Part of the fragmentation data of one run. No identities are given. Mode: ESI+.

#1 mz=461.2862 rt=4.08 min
+++ > 50 %	229.154
++ 10–50 %	70.065 110.071 157.097 230.157 251.150 461.287
+ ≤ 10 %	101.070 178.133 205.099 223.155

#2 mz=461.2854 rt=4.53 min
+++ > 50 %	110.071
++ 10–50 %	70.065 178.134 223.156 229.155 251.151 461.288
+ ≤ 10 %	86.096 111.074 138.066 183.149 206.129 224.158 252.153 263.139 433.294

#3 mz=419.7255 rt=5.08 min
+++ > 50 %	230.112
++ 10–50 %	70.064 155.080 183.148 217.133 245.127 365.217
+ ≤ 10 %	86.096 127.086 133.060 136.075 213.085 231.115 252.133 337.222

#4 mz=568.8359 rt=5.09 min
+++ > 50 %	230.112
++ 10–50 %	70.064 226.118 231.115 468.244 568.836
+ ≤ 10 %	129.101 133.060 213.086 228.170 339.202

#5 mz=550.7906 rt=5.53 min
+++ > 50 %	230.113
++ 10–50 %	70.065 136.075 155.081 183.148 217.133 231.115 235.144 245.128 263.138 337.223 439.195
+ ≤ 10 %	213.086 229.153 252.134 365.220 419.726 550.793

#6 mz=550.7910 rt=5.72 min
+++ > 50 %	230.113
++ 10–50 %	70.065 136.075 155.081 183.149 235.144 263.139 337.223
+ ≤ 10 %	133.060 213.087 217.134 231.116 245.128 252.134 365.218 419.726 550.792

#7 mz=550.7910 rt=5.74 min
+++ > 50 %	230.113
++ 10–50 %	70.065 136.075 155.081 183.149 235.144 263.139 337.223
+ ≤ 10 %	133.060 213.087 217.133 231.116 245.128 252.134 365.218 419.727 550.792

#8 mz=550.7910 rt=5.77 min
+++ > 50 %	230.113
++ 10–50 %	70.065 136.075 155.081 183.149 217.133 231.116 235.144 263.139 337.224
+ ≤ 10 %	213.087 245.128 252.134 365.219 419.727 550.793

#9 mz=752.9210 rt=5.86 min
+++ > 50 %	215.139 653.362 752.923
++ 10–50 %	216.142 226.118 316.187 340.162 453.246 638.353 654.365
+ ≤ 10 %	70.065 230.113 341.165 357.188 360.191 425.252 537.304 545.292

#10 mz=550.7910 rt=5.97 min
+++ > 50 %	230.113
++ 10–50 %	70.065 136.075 155.081 183.149 229.154 231.116 235.144 263.139 337.224
+ ≤ 10 %	211.144 213.086 217.133 245.128 252.134 365.218 419.727 550.793

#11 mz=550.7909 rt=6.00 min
+++ > 50 %	230.113
++ 10–50 %	70.065 136.075 155.081 183.149 231.117 235.144 263.139 337.224
+ ≤ 10 %	211.144 213.087 217.134 229.155 245.128 252.134 365.219 419.727 550.792

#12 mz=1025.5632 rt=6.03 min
+++ > 50 %	1025.569
++ 10–50 %	342.181 455.266 583.325 584.328 781.462 827.432 828.435
+ ≤ 10 %	245.113 355.161 427.271 456.269 472.292 486.271 555.330 682.393 782.465 829.437

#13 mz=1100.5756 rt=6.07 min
+++ > 50 %	594.326 1100.584
++ 10–50 %	230.113 337.224 365.219 595.329 609.341 838.449
+ ≤ 10 %	245.128 263.139 360.192 366.222 440.251 577.300 596.332 610.344 839.452 871.475

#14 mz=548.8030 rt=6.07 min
+++ > 50 %	230.113
++ 10–50 %	70.065 136.075 155.081 183.149 235.144 263.139 337.224 419.727
+ ≤ 10 %	133.060 213.087 217.133 231.116 245.128 252.134 365.219 507.261

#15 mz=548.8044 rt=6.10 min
+++ > 50 %	230.113
++ 10–50 %	70.065 136.075 155.081 183.149 235.144 263.139 337.224 419.727
+ ≤ 10 %	133.060 213.087 217.134 231.117 245.128 252.135 365.219 507.261

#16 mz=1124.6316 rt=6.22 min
+++ > 50 %	1124.637
++ 10–50 %	455.265 583.324 781.462 926.499 927.501
+ ≤ 10 %	342.182 344.183 454.231 456.268 472.242 472.293 555.329 584.328 653.403 682.396 782.465 928.506

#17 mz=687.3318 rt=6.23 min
+++ > 50 %	229.154 687.333
++ 10–50 %	70.065 212.103 217.082 230.157 288.119 440.251
+ ≤ 10 %	167.081 185.091 189.086 309.145 441.252 534.219 619.275 678.824

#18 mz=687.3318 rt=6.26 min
+++ > 50 %	229.154 687.334
++ 10–50 %	70.065 212.103 217.082 230.158 288.119 440.251
+ ≤ 10 %	167.081 244.128 309.145 441.254 534.221 619.274 678.824

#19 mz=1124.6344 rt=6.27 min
+++ > 50 %	1124.638
++ 10–50 %	344.182 455.265 583.325 781.462 926.498 927.502
+ ≤ 10 %	199.144 342.182 454.230 456.269 472.240 472.292 584.328 653.402 682.393 782.466 928.505

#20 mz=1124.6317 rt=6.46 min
+++ > 50 %	583.325 1124.637
++ 10–50 %	342.182 344.182 455.266 584.328 781.463 926.499 927.503
+ ≤ 10 %	454.230 456.270 472.241 472.292 555.332 653.403 682.394 782.466 928.507

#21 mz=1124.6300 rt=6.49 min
+++ > 50 %	1124.638
++ 10–50 %	344.182 455.265 583.325 584.328 781.463 926.500 927.502
+ ≤ 10 %	342.181 454.229 456.268 472.240 472.292 555.331 653.404 682.394 782.465 928.505

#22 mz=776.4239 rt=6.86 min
+++ > 50 %	245.113
++ 10–50 %	70.065 230.114 296.198 331.162 583.326 725.420 726.422 776.426
+ ≤ 10 %	197.129 215.139 229.155 246.117 342.183 395.266 455.265 530.299 774.424

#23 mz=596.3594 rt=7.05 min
+++ > 50 %	244.129
++ 10–50 %	70.065 147.076 245.132 497.293 553.336 554.337
+ ≤ 10 %	120.080 171.148 199.145 227.102 229.155 342.182 344.196 413.256 441.251 497.794 596.359

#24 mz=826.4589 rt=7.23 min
+++ > 50 %	344.182 725.420 826.461
++ 10–50 %	199.107 227.102 230.113 296.197 331.161 345.185 583.326 726.425
+ ≤ 10 %	70.065 229.118 245.119 395.267 455.266 584.328 626.353

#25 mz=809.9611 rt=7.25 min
+++ > 50 %	360.192
++ 10–50 %	263.139 361.195 809.965
+ ≤ 10 %	459.261

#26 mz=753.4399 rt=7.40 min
+++ > 50 %	360.192
++ 10–50 %	70.065 229.155 263.139 361.195 753.445
+ ≤ 10 %	72.081 183.150 211.144 230.113 244.130 245.115 459.259

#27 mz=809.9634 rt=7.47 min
+++ > 50 %	360.192
++ 10–50 %	263.140 361.195 809.964
+ ≤ 10 %	70.065 200.140 229.154 264.144 459.260 807.440

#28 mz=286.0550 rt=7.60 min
+++ > 50 %	286.056
++ 10–50 %	212.990 213.999
+ ≤ 10 %	182.026 196.042 210.057 211.982 215.006 228.014 230.030 242.030 271.035

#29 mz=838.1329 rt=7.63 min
+++ > 50 %	245.113 838.136
++ 10–50 %	246.116 583.324 653.362
+ ≤ 10 %	70.065 226.118 340.161 342.181 453.245 455.267 654.367 827.429

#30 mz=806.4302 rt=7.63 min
+++ > 50 %	230.114
++ 10–50 %	70.065 806.432
+ ≤ 10 %	155.081 183.149 211.143 213.087 215.140 229.156 231.117 244.128 245.114 337.224 365.218 594.324 611.355

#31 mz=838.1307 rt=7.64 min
+++ > 50 %	245.113 838.135
++ 10–50 %	246.116 653.363
+ ≤ 10 %	70.064 226.118 340.162 342.181 453.246 455.267 583.324 584.329 827.432

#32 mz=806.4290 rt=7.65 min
+++ > 50 %	230.113
++ 10–50 %	70.065 231.116 806.434
+ ≤ 10 %	155.081 183.148 211.144 213.087 229.155 244.129 245.114 337.225 365.218 594.327 611.356

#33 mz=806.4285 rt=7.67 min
+++ > 50 %	230.113
++ 10–50 %	70.065 231.117 244.128 806.433
+ ≤ 10 %	183.150 211.144 213.086 215.139 229.155 245.129 335.059 336.053 337.225 365.219 594.324 611.356 804.280

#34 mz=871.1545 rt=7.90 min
+++ > 50 %	344.182 871.158
++ 10–50 %	227.103 340.162 345.185 453.247 583.325 653.363
+ ≤ 10 %	70.064 199.107 226.119 229.118 247.129 342.181 455.266 584.329 654.364 842.988

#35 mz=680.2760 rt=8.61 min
+++ > 50 %	229.155
++ 10–50 %	70.065 277.064
+ ≤ 10 %	128.070 183.150 230.158 244.129 278.069 305.060 680.274

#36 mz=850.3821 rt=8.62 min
+++ > 50 %	244.129
++ 10–50 %	147.076 169.133 245.132 270.062 440.251
+ ≤ 10 %	70.065 411.141 607.263 850.384

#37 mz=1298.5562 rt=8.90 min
+++ > 50 %	365.219 594.328 1298.562
++ 10–50 %	217.134 230.114 337.224 366.222 399.204 595.329 609.342
+ ≤ 10 %	245.129 270.061 338.225 440.253 461.122 558.174 838.449 839.448

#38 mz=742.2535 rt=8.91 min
+++ > 50 %	229.155 339.047
++ 10–50 %	70.065 230.159 340.050 486.118 514.111
+ ≤ 10 %	183.149 230.114 244.130 341.044 367.042 515.113 742.263

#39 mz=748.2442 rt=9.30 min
+++ > 50 %	748.245
++ 10–50 %	635.162
+ ≤ 10 %	70.065 229.155 492.104 520.100 538.108 636.164 637.162

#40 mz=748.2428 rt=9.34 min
+++ > 50 %	748.246
++ 10–50 %	635.162 636.165
+ ≤ 10 %	70.065 229.154 230.158 323.051 391.039 492.103 520.099 538.109 539.112 637.165 745.745

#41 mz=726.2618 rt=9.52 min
+++ > 50 %	229.154
++ 10–50 %	70.065 323.052
+ ≤ 10 %	183.149 230.158 324.055 726.264

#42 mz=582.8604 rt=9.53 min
+++ > 50 %	395.233 395.735 582.860
++ 10–50 %	376.259 396.236 404.240 404.741
+ ≤ 10 %	405.242

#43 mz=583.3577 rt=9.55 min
+++ > 50 %	395.234 395.735
++ 10–50 %	396.237 404.240 404.741 583.362
+ ≤ 10 %	376.261 405.244

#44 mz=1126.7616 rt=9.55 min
+++ > 50 %	376.260
++ 10–50 %	377.263 751.513
+ ≤ 10 %	752.517

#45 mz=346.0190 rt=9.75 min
+++ > 50 %	330.998 346.021
++ 10–50 %	332.001
+ ≤ 10 %	299.024 315.974 332.996

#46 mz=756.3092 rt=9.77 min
+++ > 50 %	360.192
++ 10–50 %	263.139 270.062 361.195
+ ≤ 10 %	70.065 195.112 229.155 264.142 756.311

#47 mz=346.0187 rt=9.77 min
+++ > 50 %	330.997 346.020
++ 10–50 %	332.000
+ ≤ 10 %	315.973 332.995

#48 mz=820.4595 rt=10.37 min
+++ > 50 %	406.257
++ 10–50 %	407.261 437.194
+ ≤ 10 %	422.222 438.197

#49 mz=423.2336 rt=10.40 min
+++ > 50 %	423.237
++ 10–50 %	391.209
+ ≤ 10 %	120.081 347.221

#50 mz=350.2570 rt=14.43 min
+++ > 50 %	112.028 131.002 350.259
++ 10–50 %	121.033 149.012 223.049 231.142 295.195 313.208
+ ≤ 10 %	112.990 331.216

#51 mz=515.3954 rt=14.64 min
+++ > 50 %	350.259
++ 10–50 %	112.028 223.050 231.144 295.196 313.207 350.760 351.263 387.243 515.398
+ ≤ 10 %	85.101 95.085 131.002 240.150 313.273 331.218 388.246

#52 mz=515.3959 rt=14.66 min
+++ > 50 %	350.259
++ 10–50 %	112.028 131.001 223.050 231.143 295.196 313.206 350.761 351.262 387.244 515.397
+ ≤ 10 %	95.085 331.216

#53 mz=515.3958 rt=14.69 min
+++ > 50 %	350.259
++ 10–50 %	112.028 131.002 223.050 231.144 295.195 313.206 350.761 387.243 515.398
+ ≤ 10 %	85.102 95.086 331.217 351.262

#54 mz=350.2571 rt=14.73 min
+++ > 50 %	131.002 350.259
++ 10–50 %	112.028 223.049 231.144 295.195 313.206 331.217
+ ≤ 10 %	95.086 112.991 149.013

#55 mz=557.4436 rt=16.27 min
+++ > 50 %	245.160 378.291 557.445
++ 10–50 %	112.029 131.002 223.051 254.165 323.228 341.239 378.792 379.296 415.276
+ ≤ 10 %	85.102 95.087 208.142 324.233 341.306 359.250

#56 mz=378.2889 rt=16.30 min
+++ > 50 %	378.291
++ 10–50 %	112.028 131.002 223.050 323.226 341.238 359.250
+ ≤ 10 %	95.085 149.013

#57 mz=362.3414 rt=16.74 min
+++ > 50 %	362.344
++ 10–50 %	95.086
+ ≤ 10 %	81.071 83.086 97.102 100.076 100.112 109.102

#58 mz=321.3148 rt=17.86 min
+++ > 50 %	321.317
++ 10–50 %	83.086 95.086 97.101 303.306
+ ≤ 10 %	69.070 81.070 107.086 109.102 121.102

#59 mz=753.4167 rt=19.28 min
+++ > 50 %	753.422
+ ≤ 10 %	119.086

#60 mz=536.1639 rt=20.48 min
+++ > 50 %	281.052 299.062
++ 10–50 %	73.046 147.066 149.045 221.085 282.052 283.048 300.063 326.967 415.039 503.110 504.110 519.141 520.142 536.168
+ ≤ 10 %	207.033 344.979

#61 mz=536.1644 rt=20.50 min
+++ > 50 %	147.066 281.052 299.063
++ 10–50 %	73.047 149.045 221.084 282.052 283.052 300.063 326.967 344.979 503.109 504.111 519.142 536.168
+ ≤ 10 %	207.033 225.043 415.040

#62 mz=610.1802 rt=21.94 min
+++ > 50 %	73.047 221.084 267.000 355.071 610.185
++ 10–50 %	147.066 149.044 222.085 239.096 281.052 282.053 285.011 299.062 356.071 357.071 400.987
+ ≤ 10 %	268.000 286.010

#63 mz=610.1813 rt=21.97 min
+++ > 50 %	73.047 221.084 355.071 610.186
++ 10–50 %	147.065 149.045 222.086 239.095 266.999 268.000 281.051 285.011 299.062 356.071 357.070 400.986
+ ≤ 10 %	282.054 326.966

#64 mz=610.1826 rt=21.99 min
+++ > 50 %	73.046 221.085 355.071 610.186
++ 10–50 %	147.065 149.045 239.095 267.000 268.001 281.052 285.011 299.063 356.072 357.070 400.987
+ ≤ 10 %	222.086 282.052 286.011

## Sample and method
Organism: Burkholderia
Mass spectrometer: impact
Preparation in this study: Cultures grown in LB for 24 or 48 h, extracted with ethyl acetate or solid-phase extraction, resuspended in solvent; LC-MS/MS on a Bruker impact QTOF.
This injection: medium: LB; extract: solid-phase extraction; strain: Burkholderia cenocepacia C5424; time: 48 h
Title: Burkholderia trimethoprim LB
